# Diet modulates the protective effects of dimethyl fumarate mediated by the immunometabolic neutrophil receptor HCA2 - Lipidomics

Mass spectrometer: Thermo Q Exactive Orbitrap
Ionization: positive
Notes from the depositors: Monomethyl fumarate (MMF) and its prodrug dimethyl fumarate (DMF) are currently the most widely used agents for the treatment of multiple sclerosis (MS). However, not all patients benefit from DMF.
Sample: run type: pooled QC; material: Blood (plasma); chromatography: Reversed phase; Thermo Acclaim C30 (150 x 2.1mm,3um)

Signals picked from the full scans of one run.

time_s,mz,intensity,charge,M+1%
1151,927.721,4.4e5,-,-
1151,1044.796,4.4e5,-,-
1151,1683.354,4.3e5,-,-
1151,1823.416,3.8e5,-,-
1151,1633.339,3.4e5,1,58
1151,671.502,2.7e5,-,-
1151,980.768,2.6e5,-,-
1151,1869.488,2.6e5,-,-
1154,1018.781,1.9e6,1,85
1154,1824.425,1.4e6,1,121
1154,1023.740,9.9e5,1,62
1154,863.651,4.3e5,1,56
1154,798.730,3.9e5,-,-
1154,1848.422,3.5e5,1,160
1154,1049.755,3.5e5,1,66
1154,824.745,3.1e5,-,-
1154,1158.900,2.8e5,-,-
1156,897.694,9.7e6,1,61
1156,848.681,3.8e6,-,-
1156,545.456,4.2e5,1,40
1156,572.474,4.1e5,-,-
1156,934.758,3.0e5,-,-
1159,939.682,4.0e6,1,66
1159,778.690,1.7e6,1,50
1159,960.775,1.4e6,1,57
1159,889.668,1.2e6,1,63
1159,804.706,1.1e6,1,54
1159,917.720,1.1e6,-,-
1159,783.646,1.0e6,1,48
1159,913.667,1.0e6,1,63
1159,959.780,8.4e5,-,-
1159,891.705,6.6e5,-,-
1159,809.661,6.0e5,-,-
1159,887.754,5.3e5,-,-
1159,918.850,4.8e5,-,-
1159,687.567,3.2e5,-,-
1159,1127.673,2.8e5,-,-
1159,1040.801,2.2e5,-,-
1161,912.764,1.9e6,1,63
1161,885.693,5.0e5,-,-
1164,597.486,7.9e6,1,41
1164,1776.424,4.1e6,1,108
1164,1800.424,2.8e6,1,115
1164,916.686,2.7e6,-,-
1164,1025.754,2.5e6,1,65
1164,1850.440,1.9e6,1,121
1164,936.775,1.8e6,1,53
1164,890.781,1.6e6,1,42
1164,894.662,1.4e6,-,-
1164,1774.406,1.3e6,1,139
1164,1752.413,8.5e5,-,-
1164,1103.670,7.3e5,-,-
1164,995.847,6.5e5,-,-
1164,1845.488,5.2e5,-,-
1164,925.786,3.3e5,-,-
1164,778.764,3.2e5,-,-
1166,1826.441,1.0e7,1,127
1166,1020.799,8.7e6,1,77
1166,927.742,8.5e6,-,-
1166,986.789,8.0e6,1,61
1166,847.677,6.5e6,-,-
1166,985.794,5.1e6,-,-
1166,1871.502,4.6e6,-,-
1166,647.502,4.1e6,1,54
1166,1017.711,3.7e6,1,76
1166,600.505,3.3e6,-,-
1166,1821.487,3.1e6,1,114
1166,898.766,2.3e6,-,-
1166,1874.512,2.1e6,-,-
1166,1153.684,1.9e6,-,-
1166,882.776,1.8e6,1,58
1166,929.749,1.8e6,-,-
1166,880.738,1.4e6,1,76
1166,887.727,1.4e6,-,-
1166,1221.669,1.3e6,-,-
1166,879.734,1.1e6,-,-
1166,956.766,1.1e6,1,73
1166,1927.477,1.1e6,1,94
1166,830.723,1.1e6,-,-
1166,946.875,1.0e6,-,-
1166,961.935,8.4e5,-,-
1166,969.831,8.1e5,1,81
1166,1744.437,5.3e5,-,-
1166,1795.470,5.3e5,1,130
1166,1902.468,5.2e5,1,76
1166,1008.686,5.1e5,-,-
1166,961.722,4.8e5,-,-
1166,835.678,4.1e5,-,-
1166,543.439,4.0e5,-,-
1166,1024.816,4.0e5,-,-
1166,1014.808,3.8e5,-,-
1169,1748.393,1.3e6,1,152
1169,825.694,7.9e5,-,-
1169,982.782,5.5e5,1,80
1169,1047.881,3.6e5,-,-
1169,383.330,3.3e5,-,-
1172,999.739,9.5e6,1,78
1172,1698.379,9.4e6,1,127
1172,1672.364,8.2e6,1,109
1172,807.717,2.3e6,-,-
